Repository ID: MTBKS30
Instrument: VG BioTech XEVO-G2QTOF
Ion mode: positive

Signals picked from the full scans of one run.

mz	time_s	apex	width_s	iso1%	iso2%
113.016	402	1.7e2	13	-	-
169.973	403	2.1e2	6	-	-
690.373	403	2.0e2	6	-	-
690.337	403	1.4e2	4	-	-
749.391	403	4.1e2	3	-	-
787.328	403	4.0e2	3	-	-
766.414	403	3.6e2	2	74	-
143.035	404	2.4e2	2	-	-
750.358	404	2.3e2	1	-	-
405.274	404	3.0e2	3	-	-
535.245	405	1.5e2	2	-	-
223.988	405	1.5e2	3	-	-
91.502	405	1.5e2	2	-	-
689.329	405	1.9e2	2	-	-
517.233	405	3.2e2	1	-	-
535.235	405	3.2e2	2	-	-
171.145	405	1.6e2	1	-	-
295.225	405	1.5e2	2	-	-
517.222	406	3.5e2	3	34	-
90.501	406	1.4e2	2	-	-
139.986	406	2.0e2	5	-	-
186.959	406	1.7e2	2	-	-
455.275	406	2.7e2	2	-	-
130.962	406	1.9e2	1	-	-
315.193	406	1.3e2	1	-	-
169.977	407	2.4e2	3	-	-
142.124	407	3.7e2	3	-	-
186.984	408	1.7e2	2	-	-
467.242	408	2.0e2	3	-	-
228.196	408	1.4e2	3	-	-
269.195	408	2.0e2	5	-	-
467.253	408	1.6e2	2	-	-
182.961	408	2.0e2	2	-	-
470.260	408	1.6e2	1	-	-
91.505	408	1.5e2	2	-	-
130.967	409	2.5e2	2	-	-
139.990	409	2.1e2	8	-	-
163.038	409	1.9e2	9	-	-
171.993	409	1.8e2	1	-	-
102.013	409	1.4e2	2	-	-
453.262	409	3.3e2	1	-	-
199.987	409	1.7e2	4	-	-
163.034	409	1.6e2	2	-	-
176.090	409	1.4e2	2	-	-
130.050	409	2.1e2	7	-	-
167.143	409	1.9e2	1	-	-
143.040	409	1.7e2	8	-	-
183.138	409	1.8e2	5	-	-
102.015	409	1.7e2	1	-	-
112.518	409	1.4e2	2	-	-
128.108	409	1.3e2	2	-	-
455.282	410	3.7e2	1	-	-
184.985	410	3.3e2	5	-	-
269.190	410	2.7e2	4	-	-
453.268	410	4.2e2	3	45	-
267.176	410	3.7e2	4	20	-
490.327	410	2.2e2	2	-	-
128.950	412	3.6e2	4	-	-
90.507	412	2.6e2	3	-	-
169.978	412	2.1e2	10	-	-
190.958	412	1.5e2	11	-	-
646.361	412	1.5e2	10	-	-
453.258	412	3.4e2	12	-	-
509.250	412	2.1e2	9	-	-
749.375	414	4.1e2	4	-	-
529.239	414	2.8e2	4	-	-
285.100	414	2.4e2	8	-	-
528.232	414	2.4e2	6	-	-
416.237	414	2.2e2	6	-	-
287.143	414	1.5e2	6	-	-
247.149	415	2.5e2	5	-	-
518.314	415	2.1e2	10	-	-
472.275	415	1.8e2	7	-	-
107.085	415	1.4e2	8	-	-
183.134	415	1.3e2	11	-	-
292.610	415	1.3e2	6	-	-
571.345	416	2.9e2	4	-	-
1019.604	416	2.5e2	8	-	-
199.132	416	1.3e2	10	-	-
228.199	417	2.4e2	10	-	-
453.242	417	1.6e2	7	-	-
139.986	420	2.2e2	4	-	-
295.226	420	2.0e2	3	-	-
112.519	420	1.7e2	8	-	-
267.173	420	2.8e2	3	-	-
163.034	420	1.7e2	4	-	-
471.275	420	3.4e2	7	-	-
110.019	420	2.9e2	11	-	-
143.040	420	2.3e2	2	-	-
199.170	420	1.6e2	5	-	-
516.347	420	1.3e2	2	-	-
451.237	420	2.3e2	2	-	-
504.282	421	2.9e2	2	-	-
111.521	421	2.7e2	5	-	-
90.506	421	2.5e2	2	-	-
433.239	421	1.9e2	2	-	-
423.289	421	1.4e2	5	-	-
147.930	421	1.4e2	1	-	-
283.599	421	1.3e2	2	-	-
283.167	421	3.7e2	2	30	-
